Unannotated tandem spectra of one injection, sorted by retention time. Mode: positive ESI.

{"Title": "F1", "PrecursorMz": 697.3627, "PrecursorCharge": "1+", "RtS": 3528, "mzs": [305.301, 323.292, 323.902, 340.022, 566.763, 678.843, 679.758, 680.368], "intensities": [180, 999, 51, 277, 41, 41, 117, 588]}

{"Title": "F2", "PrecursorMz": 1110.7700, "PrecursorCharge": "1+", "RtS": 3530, "mzs": [275.075, 490.155, 498.602, 506.697, 534.523, 606.768, 620.686, 770.617, 826.424, 838.242, 907.830, 938.062, 955.061, 982.919, 1065.085, 1067.716, 1076.665, 1093.004], "intensities": [285, 424, 999, 358, 382, 404, 244, 234, 237, 428, 291, 456, 355, 381, 289, 575, 868, 830]}

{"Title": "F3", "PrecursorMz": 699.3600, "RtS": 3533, "mzs": [209.251, 305.285, 306.365, 307.385, 323.347, 324.318, 325.315, 339.999, 341.085, 341.967, 567.619, 681.138, 682.304], "intensities": [26, 121, 61, 54, 656, 272, 272, 118, 66, 181, 22, 217, 999]}

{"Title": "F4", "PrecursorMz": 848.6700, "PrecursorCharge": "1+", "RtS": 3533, "mzs": [184.027, 246.115, 663.685, 665.714, 706.866, 707.707, 788.736, 789.632, 790.772, 830.757, 831.837], "intensities": [265, 44, 57, 37, 24, 999, 29, 220, 73, 65, 22]}

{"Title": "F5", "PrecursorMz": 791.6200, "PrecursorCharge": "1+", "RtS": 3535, "mzs": [124.999, 184.073, 185.076, 186.077, 187.080, 264.267], "intensities": [30, 999, 329, 239, 28, 22]}

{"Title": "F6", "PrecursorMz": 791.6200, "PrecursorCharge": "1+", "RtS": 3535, "mzs": [184.045, 185.034, 186.029, 186.967, 262.226, 263.238, 264.332, 606.645, 610.720, 611.683, 613.658, 629.776], "intensities": [999, 437, 265, 43, 45, 36, 40, 23, 59, 259, 38, 67]}

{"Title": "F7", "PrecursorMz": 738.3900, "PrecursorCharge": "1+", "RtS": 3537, "mzs": [184.118, 264.330, 361.315, 378.309, 378.997, 482.539, 558.639, 560.650, 576.693, 597.742, 613.604, 663.590, 664.521, 665.599, 695.737, 719.616, 720.729, 721.875], "intensities": [86, 109, 160, 879, 78, 86, 436, 95, 153, 118, 72, 382, 86, 294, 999, 109, 522, 85]}

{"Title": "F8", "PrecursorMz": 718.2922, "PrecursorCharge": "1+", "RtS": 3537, "mzs": [184.019, 339.302, 340.277, 341.353, 364.271, 365.252, 378.293, 379.308, 380.295, 392.293, 393.294, 478.359, 576.691, 577.583, 578.232, 586.793, 699.634, 700.667], "intensities": [418, 213, 246, 45, 35, 38, 870, 901, 146, 70, 89, 24, 55, 999, 34, 26, 293, 122]}

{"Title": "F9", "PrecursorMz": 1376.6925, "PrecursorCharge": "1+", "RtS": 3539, "mzs": [568.974, 658.541, 790.726, 808.223, 978.966, 984.004, 1011.914, 1075.909, 1154.110, 1172.747, 1173.857, 1175.095, 1256.125, 1288.094, 1316.176, 1340.432, 1344.297, 1360.066], "intensities": [387, 227, 854, 538, 318, 226, 602, 211, 220, 531, 999, 275, 243, 282, 582, 428, 709, 232]}

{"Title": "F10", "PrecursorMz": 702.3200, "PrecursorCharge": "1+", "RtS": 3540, "mzs": [339.294, 364.243, 364.849, 390.283, 392.311, 584.658, 683.598, 684.599, 685.601], "intensities": [267, 999, 59, 87, 116, 60, 34, 224, 25]}

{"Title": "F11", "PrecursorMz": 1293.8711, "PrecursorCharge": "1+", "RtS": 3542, "mzs": [586.754, 588.793, 604.795, 766.935, 769.042, 928.765, 960.723, 979.912, 980.976, 986.933, 1010.737, 1058.935, 1090.925, 1196.219, 1217.316, 1244.115, 1249.296, 1276.255], "intensities": [279, 115, 647, 218, 91, 191, 104, 175, 135, 130, 87, 87, 999, 195, 161, 206, 140, 144]}

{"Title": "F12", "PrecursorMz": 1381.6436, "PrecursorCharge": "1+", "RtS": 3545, "mzs": [560.117, 666.624, 789.139, 789.815, 796.798, 812.899, 813.920, 814.811, 815.822, 851.949, 1016.025, 1016.886, 1178.101, 1179.001, 1293.439, 1310.093, 1349.328, 1363.156], "intensities": [167, 169, 319, 203, 597, 315, 217, 999, 554, 146, 218, 264, 202, 430, 199, 320, 148, 359]}

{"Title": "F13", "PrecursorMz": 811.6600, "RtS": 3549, "mzs": [184.045, 184.856, 627.752, 628.642, 751.722, 752.636, 793.792], "intensities": [662, 25, 33, 180, 164, 999, 142]}

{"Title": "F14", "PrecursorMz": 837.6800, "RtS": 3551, "mzs": [184.030, 185.005, 651.588, 652.585, 653.592, 654.637, 777.670, 778.641, 779.566, 819.770], "intensities": [925, 37, 28, 319, 32, 198, 101, 999, 40, 288]}

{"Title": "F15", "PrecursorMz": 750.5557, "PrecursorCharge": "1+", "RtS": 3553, "mzs": [184.001, 184.989, 185.969, 359.308, 361.358, 364.345, 365.208, 387.309, 390.296, 392.262, 606.708, 607.705, 608.564, 609.677, 649.675, 663.593, 707.666, 732.636], "intensities": [218, 90, 57, 184, 123, 820, 72, 487, 733, 517, 72, 357, 200, 999, 112, 175, 150, 487]}

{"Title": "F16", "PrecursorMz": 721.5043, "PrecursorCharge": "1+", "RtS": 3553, "mzs": [155.067, 184.073, 185.076, 186.078, 225.149, 231.964, 291.237, 495.264, 551.325, 606.531, 607.391, 651.613, 662.029, 703.906], "intensities": [26, 999, 232, 104, 21, 25, 21, 32, 49, 29, 57, 21, 23, 21]}

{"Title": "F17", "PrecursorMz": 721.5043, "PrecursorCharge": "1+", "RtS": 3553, "mzs": [184.070, 185.077, 186.166, 359.376, 364.247, 371.180, 580.632, 581.668, 607.562, 645.610, 663.543, 664.549, 691.712, 703.822, 704.721, 705.645], "intensities": [999, 168, 38, 23, 45, 50, 31, 29, 56, 20, 748, 32, 24, 23, 114, 131]}

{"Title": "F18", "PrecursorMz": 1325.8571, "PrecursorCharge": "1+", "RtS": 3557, "mzs": [568.700, 652.509, 669.034, 729.932, 758.682, 760.631, 788.750, 900.015, 955.885, 961.061, 1034.766, 1123.359, 1171.901, 1252.462, 1253.722, 1265.846, 1281.698, 1308.278], "intensities": [110, 77, 79, 107, 181, 496, 999, 74, 70, 115, 85, 68, 85, 69, 75, 210, 73, 185]}

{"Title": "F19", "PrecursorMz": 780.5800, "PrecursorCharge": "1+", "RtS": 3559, "mzs": [364.318, 387.344, 388.348, 389.366, 390.327, 391.381, 392.390, 393.348, 394.333, 421.399, 639.661, 640.383, 721.562, 762.689], "intensities": [28, 43, 77, 52, 71, 36, 158, 193, 104, 30, 999, 33, 45, 93]}

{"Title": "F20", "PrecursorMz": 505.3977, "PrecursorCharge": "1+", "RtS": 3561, "mzs": [123.076, 151.117, 165.098, 179.121, 193.169, 207.193, 281.173, 295.336, 323.329, 365.424, 379.375, 393.485, 446.524, 449.456, 459.533, 469.516, 487.533, 488.414], "intensities": [57, 121, 59, 68, 64, 63, 67, 71, 62, 56, 75, 57, 71, 97, 63, 94, 999, 78]}

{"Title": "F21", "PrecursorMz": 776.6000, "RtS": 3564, "mzs": [184.025, 185.026, 385.291, 390.303, 392.289, 392.981, 579.613, 591.586, 635.630, 732.558, 733.593, 758.667], "intensities": [654, 54, 349, 35, 999, 52, 27, 171, 50, 25, 201, 186]}

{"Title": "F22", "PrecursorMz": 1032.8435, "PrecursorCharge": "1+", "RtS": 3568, "mzs": [133.086, 140.943, 184.072, 202.166, 211.967, 250.871, 281.246, 298.826, 309.278, 310.273, 337.306, 409.359, 556.889, 559.421, 681.505, 866.180, 1002.152, 1011.368], "intensities": [78, 56, 56, 55, 47, 55, 412, 44, 999, 60, 140, 43, 48, 43, 50, 45, 56, 47]}

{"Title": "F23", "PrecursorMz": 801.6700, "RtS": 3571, "mzs": [184.042, 185.031, 186.008, 660.618, 677.765, 678.760, 741.772, 742.602, 743.638, 757.580, 758.595, 783.738], "intensities": [999, 234, 84, 78, 36, 22, 28, 191, 21, 22, 307, 320]}

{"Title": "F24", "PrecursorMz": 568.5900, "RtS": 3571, "mzs": [95.085, 97.101, 109.101, 123.117, 266.284, 267.268, 268.271, 284.294, 296.331, 297.334, 300.325, 302.305, 310.310, 311.313, 312.326, 532.542, 549.581, 550.553], "intensities": [48, 37, 39, 24, 289, 39, 30, 797, 127, 47, 187, 95, 37, 47, 89, 82, 57, 999]}

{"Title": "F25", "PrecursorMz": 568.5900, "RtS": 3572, "mzs": [549.969, 550.707, 551.586], "intensities": [62, 999, 50]}

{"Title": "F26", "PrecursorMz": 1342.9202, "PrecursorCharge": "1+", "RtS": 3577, "mzs": [668.797, 688.916, 734.552, 773.498, 775.819, 783.430, 803.587, 814.554, 817.619, 869.530, 1052.322, 1152.910, 1256.151, 1264.275, 1299.303, 1325.236, 1326.211, 1335.102], "intensities": [368, 408, 237, 210, 483, 213, 342, 240, 295, 236, 253, 268, 339, 244, 338, 999, 370, 642]}

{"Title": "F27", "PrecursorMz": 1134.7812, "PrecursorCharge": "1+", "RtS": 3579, "mzs": [280.269, 282.329, 381.127, 502.535, 558.305, 618.763, 629.829, 630.642, 663.646, 789.934, 811.095, 838.963, 850.707, 873.807, 972.965, 1021.810, 1091.106, 1117.192], "intensities": [105, 191, 114, 189, 88, 290, 106, 123, 83, 217, 132, 230, 111, 265, 999, 141, 155, 189]}

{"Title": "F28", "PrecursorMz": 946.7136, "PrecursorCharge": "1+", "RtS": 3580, "mzs": [95.085, 117.107, 129.996, 161.027, 184.072, 252.268, 264.268, 282.279, 284.330, 309.278, 330.184, 359.424, 417.350, 444.994, 463.956, 710.592, 852.630], "intensities": [64, 52, 55, 60, 642, 115, 999, 167, 107, 108, 53, 67, 64, 73, 67, 65, 65]}

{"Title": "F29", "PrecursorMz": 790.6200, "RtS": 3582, "mzs": [184.074, 185.112, 186.084, 605.665, 610.804], "intensities": [589, 146, 63, 999, 23]}

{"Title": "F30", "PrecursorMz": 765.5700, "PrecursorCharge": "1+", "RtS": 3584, "mzs": [123.116, 124.999, 144.102, 144.138, 184.073, 185.076, 186.077, 187.081, 262.252, 263.255, 340.320, 365.340, 366.344, 667.471], "intensities": [34, 28, 37, 230, 999, 311, 265, 36, 57, 35, 132, 129, 131, 37]}

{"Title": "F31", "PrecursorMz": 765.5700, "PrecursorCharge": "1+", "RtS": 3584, "mzs": [184.051, 185.042, 186.068, 262.266, 340.332, 365.360, 366.374, 378.287, 379.422, 509.509, 580.585, 584.656, 585.647, 603.777, 624.587, 662.708, 667.565, 747.701], "intensities": [999, 387, 268, 108, 224, 859, 488, 151, 116, 80, 132, 207, 214, 80, 322, 92, 347, 238]}

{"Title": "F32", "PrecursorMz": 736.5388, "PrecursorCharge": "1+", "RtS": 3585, "mzs": [183.993, 185.010, 186.000, 294.353, 295.284, 378.429, 551.497, 595.690, 607.397, 612.622, 663.518, 675.715, 676.755, 677.613, 701.714, 717.900, 718.757, 719.739], "intensities": [999, 239, 63, 121, 29, 47, 65, 67, 60, 236, 899, 46, 33, 46, 93, 42, 194, 122]}

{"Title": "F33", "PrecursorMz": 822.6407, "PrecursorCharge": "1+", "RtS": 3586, "mzs": [183.997, 681.661, 682.339, 762.655, 763.644], "intensities": [479, 999, 34, 58, 262]}

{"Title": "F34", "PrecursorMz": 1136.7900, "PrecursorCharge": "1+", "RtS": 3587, "mzs": [309.362, 310.268, 498.114, 528.467, 569.723, 623.367, 625.650, 677.669, 836.855, 852.735, 972.881, 974.688, 975.346, 994.602, 1050.023, 1091.207, 1092.834, 1118.981], "intensities": [617, 290, 279, 178, 999, 205, 187, 166, 224, 168, 248, 246, 179, 180, 372, 238, 270, 500]}

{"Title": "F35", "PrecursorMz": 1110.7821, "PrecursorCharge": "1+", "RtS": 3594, "mzs": [427.452, 486.420, 499.279, 508.579, 533.724, 536.433, 686.481, 714.677, 745.393, 751.789, 768.800, 774.525, 813.620, 826.831, 974.188, 1016.993, 1075.069, 1093.190], "intensities": [306, 310, 348, 673, 427, 370, 420, 315, 323, 464, 320, 418, 470, 999, 425, 313, 524, 699]}

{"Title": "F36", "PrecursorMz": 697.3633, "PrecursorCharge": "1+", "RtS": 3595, "mzs": [305.284, 311.326, 323.303, 339.979, 566.639, 641.528, 678.758, 680.199], "intensities": [191, 35, 999, 282, 154, 88, 108, 843]}

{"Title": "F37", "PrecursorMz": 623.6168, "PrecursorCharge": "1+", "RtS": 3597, "mzs": [95.085, 123.117, 134.914, 194.218, 281.294, 282.278, 284.253, 299.304, 300.289, 301.292, 310.310, 327.337, 382.694, 511.256, 565.571, 605.596, 605.667, 611.273], "intensities": [448, 487, 277, 282, 353, 999, 263, 556, 789, 374, 554, 634, 255, 772, 440, 466, 286, 280]}

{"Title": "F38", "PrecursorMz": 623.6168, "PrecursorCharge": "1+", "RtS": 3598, "mzs": [282.353, 300.346, 301.329, 339.377, 340.401, 511.487, 563.426, 565.622, 566.718, 567.416, 577.642, 588.612, 591.632, 604.786, 605.675, 606.695], "intensities": [43, 53, 24, 25, 23, 27, 20, 999, 42, 168, 22, 21, 21, 91, 338, 130]}

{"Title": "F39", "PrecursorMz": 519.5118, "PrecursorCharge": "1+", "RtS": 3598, "mzs": [95.085, 97.101, 109.101, 111.117, 113.059, 123.117, 125.132, 137.132, 141.091, 151.148, 155.106, 165.127, 165.163, 179.143, 179.179, 183.137, 207.174, 501.502], "intensities": [704, 555, 999, 471, 203, 943, 185, 948, 184, 466, 170, 212, 334, 179, 289, 450, 194, 336]}

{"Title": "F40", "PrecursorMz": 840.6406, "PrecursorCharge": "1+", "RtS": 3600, "mzs": [184.036, 184.862, 654.637, 655.638, 742.771, 753.615, 781.611, 793.659, 822.896], "intensities": [999, 45, 22, 820, 26, 24, 117, 29, 28]}

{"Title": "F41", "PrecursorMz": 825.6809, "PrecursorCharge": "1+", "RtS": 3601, "mzs": [184.014, 184.878, 642.614, 683.736, 684.655, 685.808, 765.607, 766.612, 807.781, 808.607], "intensities": [999, 39, 33, 26, 349, 22, 33, 236, 253, 25]}

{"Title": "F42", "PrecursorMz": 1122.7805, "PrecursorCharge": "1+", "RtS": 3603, "mzs": [283.319, 309.385, 498.522, 514.383, 517.997, 520.418, 546.373, 622.743, 938.972, 993.155, 1025.387, 1061.072, 1064.076, 1087.102, 1091.392, 1095.002, 1105.141, 1105.968], "intensities": [303, 999, 468, 366, 497, 692, 258, 332, 294, 232, 313, 254, 326, 424, 938, 290, 732, 324]}

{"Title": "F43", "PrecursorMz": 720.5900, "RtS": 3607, "mzs": [184.048, 185.178, 353.324, 482.537, 578.990, 579.633, 580.412, 605.718, 662.150, 684.625, 685.628, 701.757, 702.868, 703.791], "intensities": [999, 27, 22, 30, 63, 397, 35, 77, 26, 24, 28, 39, 109, 110]}

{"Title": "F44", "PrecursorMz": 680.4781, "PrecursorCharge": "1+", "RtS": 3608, "mzs": [311.380, 351.393, 368.439, 551.430, 565.717, 568.539, 593.634, 616.636, 619.523, 620.611, 622.655, 623.571, 624.486, 627.756, 645.722, 662.032, 662.724, 663.641], "intensities": [147, 47, 60, 67, 63, 172, 53, 53, 49, 122, 279, 94, 685, 46, 163, 77, 589, 999]}

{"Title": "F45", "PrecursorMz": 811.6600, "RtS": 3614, "mzs": [184.000, 184.908, 627.683, 628.584, 670.652, 751.679, 752.608, 793.740], "intensities": [545, 23, 25, 165, 40, 111, 999, 120]}

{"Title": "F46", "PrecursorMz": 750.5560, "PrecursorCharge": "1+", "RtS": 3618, "mzs": [184.114, 185.143, 359.355, 361.338, 364.276, 365.235, 387.370, 390.342, 392.357, 607.609, 608.769, 609.641, 626.698, 663.528, 694.593, 707.645, 732.685, 733.649], "intensities": [239, 72, 120, 215, 999, 75, 506, 692, 370, 93, 53, 172, 99, 361, 56, 138, 476, 66]}

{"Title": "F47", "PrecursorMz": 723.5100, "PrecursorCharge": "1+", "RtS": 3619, "mzs": [109.100, 146.981, 184.073, 185.076, 186.077, 257.243, 289.183, 340.321, 374.685, 391.240, 496.267, 513.997, 551.319, 552.329, 599.507, 608.384, 611.419, 667.481], "intensities": [66, 230, 999, 254, 220, 47, 46, 115, 48, 46, 144, 44, 123, 227, 53, 163, 133, 167]}

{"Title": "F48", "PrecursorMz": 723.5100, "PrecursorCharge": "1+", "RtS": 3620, "mzs": [184.129, 185.218, 186.077, 340.311, 577.701, 598.715, 599.622, 607.431, 608.539, 611.704, 625.612, 663.596, 664.558, 667.598, 687.782, 704.792, 705.669, 706.562], "intensities": [302, 73, 63, 86, 54, 59, 257, 79, 58, 57, 72, 571, 999, 462, 46, 190, 470, 293]}

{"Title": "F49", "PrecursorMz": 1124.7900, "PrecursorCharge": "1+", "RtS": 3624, "mzs": [309.300, 400.406, 481.387, 536.390, 693.696, 813.906, 834.955, 840.559, 856.713, 879.130, 937.556, 1048.605, 1076.749, 1081.160, 1089.728, 1093.086, 1107.021, 1108.089], "intensities": [146, 112, 158, 155, 129, 130, 117, 149, 110, 163, 104, 126, 105, 148, 120, 240, 999, 523]}

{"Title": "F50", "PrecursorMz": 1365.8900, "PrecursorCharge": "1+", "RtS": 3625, "mzs": [881.700, 997.975, 998.862, 999.933, 1000.943, 1001.707, 1160.932, 1161.975, 1162.996, 1163.713, 1306.307, 1332.154, 1347.288, 1348.053], "intensities": [80, 173, 536, 999, 566, 104, 476, 786, 735, 146, 88, 97, 103, 166]}

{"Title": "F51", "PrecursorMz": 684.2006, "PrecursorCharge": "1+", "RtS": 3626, "mzs": [149.045, 167.055, 221.084, 223.063, 225.043, 239.095, 266.998, 281.051, 285.009, 295.103, 299.061, 341.017, 355.070, 359.028, 400.984, 418.995, 429.088, 475.002], "intensities": [317, 79, 368, 64, 320, 211, 34, 122, 209, 33, 179, 602, 636, 999, 116, 72, 406, 66]}

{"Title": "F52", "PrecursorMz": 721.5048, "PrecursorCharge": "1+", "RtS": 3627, "mzs": [105.077, 184.073, 185.076, 186.076, 219.906, 267.907, 271.037, 277.963, 341.007, 352.144, 399.194, 484.528, 495.278, 551.326, 605.520, 607.384], "intensities": [28, 999, 211, 41, 30, 26, 28, 32, 39, 39, 29, 30, 42, 155, 40, 99]}

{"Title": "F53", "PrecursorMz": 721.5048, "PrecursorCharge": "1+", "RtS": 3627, "mzs": [184.073, 185.032, 186.108, 309.312, 359.258, 364.366, 537.688, 581.663, 607.602, 661.615, 663.530, 664.723, 666.662, 703.771, 704.691, 705.590], "intensities": [544, 88, 35, 21, 20, 53, 22, 40, 64, 27, 999, 66, 33, 88, 153, 258]}

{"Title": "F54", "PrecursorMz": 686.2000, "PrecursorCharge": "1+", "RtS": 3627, "mzs": [149.044, 221.084, 223.079, 225.042, 239.094, 285.009, 299.061, 341.017, 342.017, 343.014, 355.069, 356.069, 357.066, 359.027, 360.028, 361.025, 429.087, 431.085], "intensities": [511, 516, 177, 432, 282, 242, 193, 545, 324, 557, 553, 317, 604, 940, 520, 999, 222, 469]}

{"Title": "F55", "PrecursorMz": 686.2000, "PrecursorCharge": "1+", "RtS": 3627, "mzs": [221.087, 281.158, 341.025, 342.039, 343.037, 355.106, 356.101, 357.076, 429.158, 430.138, 431.081, 431.703, 446.177, 447.128], "intensities": [29, 20, 107, 75, 111, 155, 109, 145, 565, 581, 999, 51, 20, 31]}

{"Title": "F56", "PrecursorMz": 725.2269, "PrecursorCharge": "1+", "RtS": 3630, "mzs": [361.271, 362.354, 364.267, 365.247, 594.738, 601.627, 605.558, 627.587, 651.683, 665.618, 666.623, 668.589, 669.620, 681.544, 682.591, 689.769, 706.641, 707.636], "intensities": [246, 77, 999, 243, 57, 62, 89, 185, 50, 154, 125, 102, 190, 209, 59, 52, 368, 475]}

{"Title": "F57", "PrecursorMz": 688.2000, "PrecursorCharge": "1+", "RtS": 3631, "mzs": [149.044, 221.084, 223.080, 225.043, 227.038, 343.014, 344.015, 345.013, 356.069, 357.066, 358.066, 359.031, 360.028, 361.024, 362.025, 363.022, 431.085, 433.083], "intensities": [412, 289, 280, 282, 242, 544, 243, 224, 225, 524, 226, 320, 363, 999, 400, 426, 235, 221]}

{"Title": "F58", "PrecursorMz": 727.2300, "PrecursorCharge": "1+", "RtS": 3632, "mzs": [364.262, 366.443, 414.311, 585.624, 595.748, 596.825, 609.837, 628.730, 666.750, 667.562, 668.667, 669.517, 670.534, 671.621, 683.532, 684.594, 708.734, 709.708], "intensities": [317, 135, 124, 165, 207, 289, 238, 180, 112, 140, 105, 123, 105, 118, 999, 399, 346, 613]}

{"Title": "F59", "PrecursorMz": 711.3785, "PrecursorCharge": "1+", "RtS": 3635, "mzs": [319.345, 337.316, 340.019, 342.424, 370.414, 426.468, 442.433, 580.666, 586.653, 590.724, 594.713, 612.695, 653.663, 655.661, 665.404, 666.514, 692.698, 694.207], "intensities": [187, 999, 265, 45, 71, 22, 24, 63, 33, 41, 29, 57, 28, 52, 121, 29, 162, 746]}

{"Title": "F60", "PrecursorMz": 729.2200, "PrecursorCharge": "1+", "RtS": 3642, "mzs": [337.372, 339.326, 390.295, 391.322, 392.403, 455.442, 483.562, 596.738, 597.746, 598.798, 612.824, 669.645, 671.713, 685.599, 686.707, 710.732, 711.732, 712.679], "intensities": [59, 196, 999, 190, 251, 51, 56, 73, 411, 47, 186, 83, 50, 179, 53, 280, 372, 50]}

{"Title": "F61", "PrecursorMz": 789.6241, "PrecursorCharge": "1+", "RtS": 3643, "mzs": [125.000, 184.073, 185.076, 186.077], "intensities": [26, 999, 253, 106]}

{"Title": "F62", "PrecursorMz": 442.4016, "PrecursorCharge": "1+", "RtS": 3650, "mzs": [118.042, 338.377, 356.388, 398.353, 442.407], "intensities": [23, 8, 75, 5, 999]}

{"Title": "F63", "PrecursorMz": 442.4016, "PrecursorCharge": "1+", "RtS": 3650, "mzs": [424.504, 427.498], "intensities": [999, 969]}

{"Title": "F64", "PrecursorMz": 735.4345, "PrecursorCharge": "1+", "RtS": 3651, "mzs": [184.031, 185.019, 185.977, 264.231, 322.048, 323.004, 361.378, 362.388, 379.380, 380.427, 451.357, 611.673, 612.792, 663.620, 701.791, 717.147, 718.062, 719.318], "intensities": [529, 113, 30, 55, 306, 106, 164, 438, 431, 999, 57, 32, 151, 116, 33, 32, 121, 817]}

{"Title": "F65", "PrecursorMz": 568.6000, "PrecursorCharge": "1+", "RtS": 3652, "mzs": [240.295, 267.327, 268.320, 269.286, 272.321, 295.351, 301.353, 309.377, 311.376, 494.549, 506.667, 508.657, 522.675, 532.720, 537.719, 549.723, 550.713, 551.638], "intensities": [46, 861, 999, 126, 81, 31, 202, 26, 59, 38, 48, 75, 68, 38, 34, 188, 646, 99]}

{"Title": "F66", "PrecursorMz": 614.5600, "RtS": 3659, "mzs": [248.277, 250.268, 262.284, 264.309, 265.301, 266.262, 340.362, 356.287, 357.140, 359.183, 415.340, 539.675, 567.666, 579.641, 584.663, 595.741, 596.700, 597.604], "intensities": [53, 97, 144, 239, 132, 73, 65, 50, 70, 58, 59, 62, 85, 183, 85, 688, 999, 260]}

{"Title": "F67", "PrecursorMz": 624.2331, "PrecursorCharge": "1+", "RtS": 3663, "mzs": [147.065, 149.044, 167.055, 207.031, 209.011, 221.084, 225.042, 227.021, 239.094, 281.050, 295.102, 299.061, 313.113, 341.017, 355.069, 359.027, 369.120], "intensities": [41, 518, 126, 82, 33, 999, 817, 36, 584, 257, 451, 363, 82, 22, 93, 38, 143]}

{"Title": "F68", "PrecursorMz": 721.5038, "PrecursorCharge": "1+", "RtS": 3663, "mzs": [184.011, 184.922, 365.373, 366.349, 579.725, 580.683, 591.656, 662.885, 663.713, 675.437, 702.848, 703.739, 704.859], "intensities": [999, 63, 297, 96, 53, 87, 55, 31, 38, 21, 93, 176, 58]}

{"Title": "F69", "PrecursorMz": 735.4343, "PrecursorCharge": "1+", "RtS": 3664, "mzs": [184.024, 184.968, 322.054, 361.372, 379.371, 380.145, 550.527, 591.529, 592.601, 593.609, 594.611, 716.721, 717.986, 718.609], "intensities": [999, 80, 197, 274, 770, 20, 36, 22, 49, 308, 111, 82, 207, 205]}

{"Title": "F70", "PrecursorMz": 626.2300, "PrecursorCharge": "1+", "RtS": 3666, "mzs": [149.044, 221.084, 222.084, 223.080, 225.042, 226.042, 227.039, 239.094, 240.094, 241.091, 281.050, 283.048, 295.102, 296.103, 297.100, 299.061, 301.058, 371.118], "intensities": [580, 999, 291, 369, 758, 217, 312, 535, 140, 232, 166, 127, 315, 148, 233, 275, 225, 120]}

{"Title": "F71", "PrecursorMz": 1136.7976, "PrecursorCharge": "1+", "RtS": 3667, "mzs": [309.267, 509.592, 554.254, 632.835, 731.659, 771.870, 806.835, 812.814, 829.057, 867.102, 923.671, 1042.909, 1078.053, 1079.474, 1090.083, 1105.102, 1119.164, 1120.115], "intensities": [290, 143, 149, 195, 143, 142, 202, 219, 147, 151, 170, 131, 214, 145, 253, 308, 999, 296]}

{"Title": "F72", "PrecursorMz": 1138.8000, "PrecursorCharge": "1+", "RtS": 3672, "mzs": [484.336, 496.366, 562.521, 650.606, 700.956, 757.795, 856.744, 883.713, 891.956, 940.968, 1017.961, 1068.850, 1078.923, 1080.863, 1081.803, 1107.052, 1108.998, 1121.108], "intensities": [668, 359, 356, 348, 403, 500, 380, 538, 430, 376, 294, 550, 543, 350, 845, 859, 399, 999]}

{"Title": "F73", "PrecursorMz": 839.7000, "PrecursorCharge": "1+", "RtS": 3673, "mzs": [184.043, 654.673, 698.693, 699.786, 700.770, 726.889, 727.896, 779.800, 780.692, 792.579, 821.786], "intensities": [999, 138, 25, 54, 28, 32, 28, 36, 68, 33, 310]}

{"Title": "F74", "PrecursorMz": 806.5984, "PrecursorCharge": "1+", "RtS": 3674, "mzs": [184.104, 294.333, 312.353, 361.297, 387.322, 392.345, 392.993, 415.378, 420.358, 421.333, 446.396, 665.676, 747.620, 788.701, 789.748], "intensities": [31, 35, 20, 77, 326, 654, 43, 294, 999, 30, 490, 205, 23, 398, 22]}

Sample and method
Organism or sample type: Homo sapiens
MS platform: LTQ Orbitrap Velos
Treatment: mock infection (control)
Time: 36 h
Material: primary lung fibroblasts
Method: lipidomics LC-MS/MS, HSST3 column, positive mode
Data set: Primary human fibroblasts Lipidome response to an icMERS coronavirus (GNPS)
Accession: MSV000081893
